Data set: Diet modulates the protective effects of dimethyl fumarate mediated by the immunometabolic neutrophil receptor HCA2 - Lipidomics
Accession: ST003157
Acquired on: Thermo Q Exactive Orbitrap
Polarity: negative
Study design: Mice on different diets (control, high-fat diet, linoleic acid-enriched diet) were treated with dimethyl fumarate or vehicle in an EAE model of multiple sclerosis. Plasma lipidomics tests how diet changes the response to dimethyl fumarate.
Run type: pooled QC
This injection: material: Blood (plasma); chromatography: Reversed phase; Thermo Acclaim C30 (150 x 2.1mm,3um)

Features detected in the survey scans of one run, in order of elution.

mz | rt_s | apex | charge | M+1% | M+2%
469.7824 | 49 | 3.7e4 | - | - | -
483.7983 | 49 | 3.5e4 | - | - | -
1794.0014 | 72 | 2.9e5 | 1 | 70 | -
1749.9775 | 72 | 2.8e5 | 1 | 120 | 57
1838.0282 | 72 | 1.9e5 | 1 | 79 | -
1882.0531 | 72 | 1.4e5 | - | - | -
1221.6654 | 74 | 2.4e5 | 1 | 72 | -
1177.6408 | 74 | 1.6e5 | - | - | -
520.9081 | 74 | 1.4e5 | - | - | -
1553.8077 | 74 | 1.3e5 | - | - | -
646.8545 | 74 | 1.2e5 | - | - | -
1465.7564 | 74 | 1.2e5 | - | - | -
1509.7817 | 74 | 1.1e5 | - | - | -
536.8825 | 74 | 1.1e5 | - | - | -
588.8965 | 74 | 1.1e5 | - | - | -
293.0479 | 74 | 1.1e5 | - | - | -
1597.8337 | 74 | 1.0e5 | 1 | 80 | -
1133.6152 | 74 | 1.0e5 | - | - | -
1641.8602 | 74 | 9.4e4 | 1 | 86 | -
1709.8546 | 74 | 8.8e4 | 1 | 52 | -
1686.8895 | 74 | 6.9e4 | - | - | -
1729.9154 | 74 | 6.3e4 | - | - | -
500.8509 | 75 | 2.8e5 | - | - | -
1431.7667 | 75 | 2.5e5 | 1 | 72 | 47
1475.7923 | 75 | 2.4e5 | 1 | 68 | 52
510.8794 | 75 | 2.3e5 | - | - | -
568.8384 | 75 | 2.3e5 | - | - | -
558.8095 | 75 | 2.2e5 | - | - | -
584.8122 | 75 | 2.2e5 | - | - | -
516.8247 | 75 | 2.2e5 | - | - | -
560.8065 | 75 | 2.2e5 | - | - | -
502.8478 | 75 | 2.1e5 | - | - | -
1519.8179 | 75 | 2.0e5 | 1 | 77 | 64
618.7649 | 75 | 1.8e5 | - | - | -
526.8536 | 75 | 1.8e5 | - | - | -
1563.8439 | 75 | 1.8e5 | 1 | 70 | 65
578.8672 | 75 | 1.8e5 | - | - | -
642.7710 | 75 | 1.7e5 | - | - | -
652.7998 | 75 | 1.7e5 | - | - | -
594.8413 | 75 | 1.6e5 | - | - | -
